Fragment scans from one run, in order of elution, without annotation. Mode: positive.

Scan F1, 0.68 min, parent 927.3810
| ProductMz | abundance |
| :--- | :--- |
| 453.1568 | 46 |
| 513.1776 | 999 |
| 867.3613 | 146 |
| 927.3811 | 402 |

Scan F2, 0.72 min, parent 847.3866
| ProductMz | abundance |
| :--- | :--- |
| 119.0864 | 154 |
| 120.0895 | 44 |
| 135.0810 | 46 |
| 281.1389 | 90 |
| 282.1421 | 42 |
| 295.1179 | 22 |
| 415.2117 | 999 |
| 416.2160 | 943 |
| 432.2384 | 402 |
| 433.2428 | 402 |

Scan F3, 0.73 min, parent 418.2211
| ProductMz | abundance |
| :--- | :--- |
| 95.0880 | 14 |
| 107.0870 | 20 |
| 108.0900 | 22 |
| 109.0955 | 25 |
| 119.0855 | 593 |
| 120.0895 | 565 |
| 121.0912 | 129 |
| 122.0966 | 40 |
| 133.0686 | 135 |
| 135.0821 | 96 |
| 136.0836 | 61 |
| 187.1163 | 26 |
| 229.1740 | 40 |
| 249.1084 | 80 |
| 256.9625 | 23 |
| 282.1443 | 12 |
| 284.1456 | 32 |
| 383.3150 | 47 |
| 418.2181 | 999 |

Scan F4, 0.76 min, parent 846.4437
| ProductMz | abundance |
| :--- | :--- |
| 119.0862 | 113 |
| 135.0806 | 34 |
| 281.1387 | 86 |
| 295.1179 | 20 |
| 397.2000 | 23 |
| 415.2106 | 999 |
| 432.2375 | 346 |
| 846.4406 | 113 |

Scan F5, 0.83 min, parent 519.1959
| ProductMz | abundance |
| :--- | :--- |
| 119.0853 | 39 |
| 415.2101 | 21 |
| 416.2144 | 82 |
| 437.1912 | 999 |
| 459.1759 | 204 |
| 502.2917 | 53 |
| 519.1958 | 159 |

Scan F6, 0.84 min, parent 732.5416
| ProductMz | abundance |
| :--- | :--- |
| 117.0910 | 17 |
| 175.1324 | 48 |
| 230.2513 | 27 |
| 233.1743 | 35 |
| 281.1364 | 11 |
| 291.2196 | 13 |
| 318.2366 | 38 |
| 318.2507 | 14 |
| 407.2992 | 19 |
| 415.2050 | 58 |
| 415.2206 | 41 |
| 416.2217 | 20 |
| 425.3311 | 14 |
| 432.2445 | 21 |
| 433.2700 | 10 |
| 437.1935 | 127 |
| 438.1945 | 97 |
| 465.3304 | 9 |
| 503.2968 | 20 |
| 503.3272 | 10 |
| 611.1699 | 10 |
| 612.1511 | 97 |
| 632.5606 | 10 |
| 672.1639 | 32 |
| 715.5215 | 103 |
| 715.5585 | 28 |
| 730.2069 | 11 |
| 732.5447 | 999 |

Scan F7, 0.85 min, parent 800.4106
| ProductMz | abundance |
| :--- | :--- |
| 119.0856 | 110 |
| 135.0799 | 34 |
| 281.1383 | 79 |
| 313.1207 | 112 |
| 369.1823 | 564 |
| 386.2063 | 243 |
| 415.2108 | 999 |
| 432.2377 | 277 |
| 800.4097 | 166 |

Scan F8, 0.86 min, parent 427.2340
| ProductMz | abundance |
| :--- | :--- |
| 59.0629 | 313 |
| 201.0461 | 15 |
| 245.0724 | 8 |
| 291.0830 | 27 |
| 366.9715 | 47 |
| 410.3134 | 57 |
| 427.2324 | 999 |

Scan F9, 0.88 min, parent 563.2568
| ProductMz | abundance |
| :--- | :--- |
| 59.0623 | 195 |
| 167.1282 | 26 |
| 325.0974 | 18 |
| 414.9574 | 10 |
| 438.1992 | 11 |
| 442.9107 | 43 |
| 443.1885 | 32 |
| 449.1469 | 87 |
| 459.1723 | 495 |
| 459.2540 | 11 |
| 461.1084 | 55 |
| 502.9692 | 11 |
| 503.1259 | 46 |
| 503.2430 | 23 |
| 563.2635 | 999 |

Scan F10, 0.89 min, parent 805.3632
| ProductMz | abundance |
| :--- | :--- |
| 391.1682 | 135 |
| 407.1858 | 22 |
| 421.2093 | 36 |
| 437.1925 | 999 |
| 805.3627 | 240 |

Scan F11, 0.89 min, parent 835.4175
| ProductMz | abundance |
| :--- | :--- |
| 287.1469 | 24 |
| 420.1905 | 35 |
| 421.2084 | 999 |
| 437.1931 | 803 |
| 835.4069 | 569 |

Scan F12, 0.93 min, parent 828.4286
| ProductMz | abundance |
| :--- | :--- |
| 119.0851 | 168 |
| 133.0652 | 26 |
| 217.1241 | 26 |
| 247.1383 | 22 |
| 263.1265 | 125 |
| 281.1424 | 41 |
| 397.2005 | 927 |
| 399.1945 | 24 |
| 414.2274 | 999 |
| 415.2108 | 339 |
| 415.2351 | 30 |
| 427.2009 | 41 |
| 432.2419 | 207 |
| 437.1982 | 33 |
| 438.1934 | 48 |
| 828.4292 | 287 |

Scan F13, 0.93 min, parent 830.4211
| ProductMz | abundance |
| :--- | :--- |
| 119.0867 | 144 |
| 133.0632 | 33 |
| 135.0802 | 36 |
| 175.0576 | 29 |
| 247.1388 | 32 |
| 263.1245 | 28 |
| 281.1375 | 88 |
| 343.1333 | 121 |
| 385.2045 | 23 |
| 397.1978 | 73 |
| 398.2025 | 79 |
| 399.1968 | 705 |
| 399.2516 | 21 |
| 414.2268 | 41 |
| 415.2133 | 999 |
| 416.2256 | 407 |
| 417.2055 | 40 |
| 429.2278 | 51 |
| 432.2404 | 350 |
| 488.3920 | 26 |

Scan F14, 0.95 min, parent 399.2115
| ProductMz | abundance |
| :--- | :--- |
| 57.0746 | 37 |
| 83.0511 | 38 |
| 119.0850 | 236 |
| 129.0671 | 34 |
| 175.0187 | 68 |
| 175.0621 | 22 |
| 180.9838 | 22 |
| 185.1340 | 22 |
| 220.1322 | 30 |
| 227.0474 | 176 |
| 235.1479 | 52 |
| 239.0519 | 32 |
| 256.9675 | 78 |
| 274.9875 | 27 |
| 283.1127 | 78 |
| 287.0651 | 222 |
| 299.1529 | 43 |
| 338.9712 | 291 |
| 343.1311 | 999 |
| 356.9764 | 28 |
| 356.9922 | 25 |

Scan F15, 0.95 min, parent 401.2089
| ProductMz | abundance |
| :--- | :--- |
| 59.0630 | 999 |
| 119.0858 | 80 |
| 120.0896 | 141 |
| 133.0642 | 233 |
| 134.0791 | 58 |
| 158.1045 | 53 |
| 159.1114 | 61 |
| 160.1179 | 52 |
| 170.0980 | 33 |
| 187.0489 | 23 |
| 187.1094 | 182 |
| 188.1180 | 184 |
| 214.9515 | 49 |
| 233.1152 | 71 |
| 234.1216 | 31 |
| 296.9576 | 163 |
| 297.0155 | 43 |
| 338.9712 | 31 |
| 340.9424 | 47 |
| 345.1457 | 47 |
| 384.1913 | 66 |
| 401.2071 | 731 |

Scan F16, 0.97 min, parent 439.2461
| ProductMz | abundance |
| :--- | :--- |
| 69.0353 | 49 |
| 83.0530 | 45 |
| 111.0455 | 74 |
| 119.0844 | 999 |
| 133.0629 | 120 |
| 133.0848 | 57 |
| 214.9507 | 120 |
| 256.9557 | 68 |
| 258.9446 | 71 |
| 261.1120 | 533 |
| 263.1246 | 95 |
| 305.1532 | 46 |
| 305.1763 | 107 |
| 312.9113 | 46 |
| 421.2202 | 114 |
| 439.2477 | 838 |

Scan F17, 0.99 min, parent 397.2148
| ProductMz | abundance |
| :--- | :--- |
| 69.0366 | 34 |
| 95.0518 | 26 |
| 98.9748 | 22 |
| 107.0859 | 44 |
| 119.0848 | 999 |
| 129.0558 | 42 |
| 133.0655 | 92 |
| 135.0835 | 71 |
| 159.1184 | 32 |
| 171.1160 | 60 |
| 199.1085 | 20 |
| 217.1206 | 20 |
| 247.1340 | 22 |
| 256.9656 | 114 |
| 263.1251 | 392 |
| 316.9850 | 25 |
| 337.2038 | 171 |
| 338.9627 | 30 |
| 355.2162 | 64 |

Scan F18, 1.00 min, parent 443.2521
| ProductMz | abundance |
| :--- | :--- |
| 59.0620 | 580 |
| 100.1132 | 17 |
| 119.0848 | 54 |
| 147.1175 | 35 |
| 172.9820 | 23 |
| 214.9583 | 19 |
| 256.9556 | 42 |
| 257.0022 | 60 |
| 264.1342 | 21 |
| 296.9576 | 22 |
| 340.8209 | 16 |
| 357.0048 | 16 |
| 357.0135 | 41 |
| 357.0286 | 14 |
| 380.8730 | 34 |
| 383.0100 | 25 |
| 426.2937 | 36 |
| 443.2519 | 999 |

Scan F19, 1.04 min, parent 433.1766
| ProductMz | abundance |
| :--- | :--- |
| 107.0839 | 34 |
| 108.0915 | 32 |
| 111.0435 | 24 |
| 119.0858 | 462 |
| 120.0880 | 225 |
| 133.0634 | 44 |
| 134.0688 | 22 |
| 135.0803 | 195 |
| 136.0828 | 115 |
| 240.0776 | 20 |
| 281.1370 | 74 |
| 282.1414 | 80 |
| 391.1636 | 36 |
| 392.1686 | 273 |
| 415.2126 | 51 |
| 416.2155 | 999 |
| 416.2586 | 25 |

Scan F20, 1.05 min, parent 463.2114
| ProductMz | abundance |
| :--- | :--- |
| 59.0634 | 187 |
| 117.0129 | 23 |
| 119.0846 | 23 |
| 222.9755 | 22 |
| 257.1951 | 20 |
| 280.9231 | 21 |
| 281.0821 | 57 |
| 298.9471 | 22 |
| 309.0706 | 22 |
| 314.9421 | 23 |
| 322.9858 | 30 |
| 327.0763 | 111 |
| 342.0178 | 31 |
| 343.1999 | 24 |
| 355.0705 | 32 |
| 377.1799 | 33 |
| 380.9559 | 97 |
| 403.1331 | 59 |
| 403.2138 | 25 |
| 405.1560 | 34 |
| 418.9080 | 61 |
| 421.2049 | 26 |
| 422.1749 | 67 |
| 433.2023 | 70 |
| 444.9759 | 27 |
| 446.1171 | 45 |
| 446.1289 | 56 |
| 463.2086 | 999 |

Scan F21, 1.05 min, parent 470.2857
| ProductMz | abundance |
| :--- | :--- |
| 74.0985 | 58 |
| 88.1138 | 999 |
| 102.1263 | 523 |
| 119.0838 | 129 |
| 133.0655 | 155 |
| 133.0860 | 92 |
| 151.0762 | 326 |
| 155.1749 | 63 |
| 301.1364 | 58 |
| 327.9073 | 122 |
| 389.3435 | 116 |
| 397.2014 | 302 |
| 410.1342 | 136 |
| 410.2014 | 102 |
| 411.1123 | 205 |
| 429.1506 | 488 |
| 435.3527 | 35 |
| 453.2383 | 143 |
| 453.3363 | 680 |
| 453.3514 | 322 |
| 470.2877 | 657 |

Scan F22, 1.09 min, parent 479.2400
| ProductMz | abundance |
| :--- | :--- |
| 312.8810 | 8 |
| 330.9390 | 24 |
| 419.1796 | 240 |
| 419.2055 | 167 |
| 420.2090 | 72 |
| 435.2613 | 9 |
| 479.2438 | 999 |

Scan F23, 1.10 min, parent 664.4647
| ProductMz | abundance |
| :--- | :--- |
| 89.0626 | 8 |
| 133.0896 | 33 |
| 147.0827 | 7 |
| 177.1059 | 15 |
| 177.1154 | 24 |
| 233.1887 | 29 |
| 251.1851 | 13 |
| 274.2758 | 28 |
| 277.2104 | 65 |
| 296.2590 | 38 |
| 321.2418 | 15 |
| 369.1847 | 5 |
| 386.2070 | 38 |
| 397.1957 | 22 |
| 427.3139 | 23 |
| 437.2024 | 27 |
| 535.3120 | 6 |
| 604.1548 | 20 |
| 647.4378 | 174 |
| 662.3209 | 21 |
| 664.4594 | 999 |

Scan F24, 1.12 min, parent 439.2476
| ProductMz | abundance |
| :--- | :--- |
| 88.1137 | 356 |
| 89.0622 | 89 |
| 119.0861 | 999 |
| 133.0708 | 146 |
| 214.9487 | 340 |
| 232.9593 | 643 |
| 239.1488 | 163 |
| 256.9638 | 608 |
| 258.9651 | 593 |
| 261.1166 | 255 |
| 272.8948 | 104 |
| 274.9796 | 524 |
| 306.9330 | 166 |
| 316.9012 | 562 |
| 318.9730 | 226 |
| 334.9473 | 116 |
| 338.2162 | 387 |
| 352.9076 | 59 |
| 422.3613 | 195 |
| 439.2463 | 640 |

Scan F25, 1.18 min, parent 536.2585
| ProductMz | abundance |
| :--- | :--- |
| 105.0701 | 101 |
| 129.0548 | 33 |
| 133.0629 | 37 |
| 133.0675 | 25 |
| 147.0594 | 26 |
| 260.9926 | 63 |
| 279.1188 | 109 |
| 281.0489 | 95 |
| 326.9613 | 24 |
| 337.0233 | 129 |
| 393.0820 | 391 |
| 399.1806 | 156 |
| 414.9492 | 35 |
| 415.1490 | 44 |
| 415.9474 | 44 |
| 449.1505 | 582 |
| 463.1614 | 37 |
| 475.1737 | 22 |
| 495.1591 | 39 |
| 503.0920 | 26 |
| 519.2424 | 999 |
| 536.2551 | 298 |

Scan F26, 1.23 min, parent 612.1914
| ProductMz | abundance |
| :--- | :--- |
| 215.1412 | 25 |
| 223.0503 | 90 |
| 223.0589 | 26 |
| 271.2086 | 28 |
| 279.1145 | 130 |
| 335.1733 | 152 |
| 483.0359 | 56 |
| 539.0781 | 127 |
| 539.1023 | 224 |
| 565.1527 | 81 |
| 593.2446 | 31 |
| 595.1598 | 999 |
| 595.2060 | 21 |
| 612.1848 | 437 |

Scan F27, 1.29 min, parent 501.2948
| ProductMz | abundance |
| :--- | :--- |
| 59.0620 | 512 |
| 102.1274 | 74 |
| 103.1309 | 19 |
| 354.9056 | 14 |
| 378.8936 | 11 |
| 419.1823 | 93 |
| 433.1201 | 37 |
| 440.9835 | 24 |
| 441.1776 | 16 |
| 456.9717 | 16 |
| 501.2946 | 999 |

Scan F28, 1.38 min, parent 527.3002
| ProductMz | abundance |
| :--- | :--- |
| 113.0944 | 999 |
| 119.0862 | 373 |
| 219.1686 | 379 |
| 219.1777 | 211 |
| 250.1703 | 135 |
| 318.9109 | 457 |
| 466.9296 | 738 |

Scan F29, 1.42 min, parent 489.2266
| ProductMz | abundance |
| :--- | :--- |
| 57.0701 | 15 |
| 59.0623 | 384 |
| 105.0691 | 41 |
| 119.0871 | 160 |
| 120.0911 | 15 |
| 127.1094 | 56 |
| 128.0366 | 30 |
| 135.0761 | 31 |
| 136.0851 | 16 |
| 136.1015 | 31 |
| 249.1171 | 21 |
| 299.2226 | 29 |
| 327.2531 | 236 |
| 328.2549 | 302 |
| 341.1366 | 99 |
| 359.1392 | 13 |
| 415.2032 | 54 |
| 416.2189 | 201 |
| 447.1564 | 28 |
| 472.2822 | 123 |
| 489.2295 | 999 |

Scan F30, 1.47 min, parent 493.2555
| ProductMz | abundance |
| :--- | :--- |
| 123.0782 | 55 |
| 327.2562 | 152 |
| 349.2368 | 46 |
| 355.2861 | 47 |
| 364.1770 | 59 |
| 384.7388 | 24 |
| 389.1559 | 86 |
| 413.3144 | 38 |
| 420.2295 | 76 |
| 431.1710 | 64 |
| 433.1955 | 181 |
| 476.2923 | 169 |
| 491.7439 | 28 |
| 493.2561 | 999 |

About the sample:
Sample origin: Homo sapiens
This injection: method: positive mode; clinical group: proliferative diabetic retinopathy; material: vitreous body
Dataset: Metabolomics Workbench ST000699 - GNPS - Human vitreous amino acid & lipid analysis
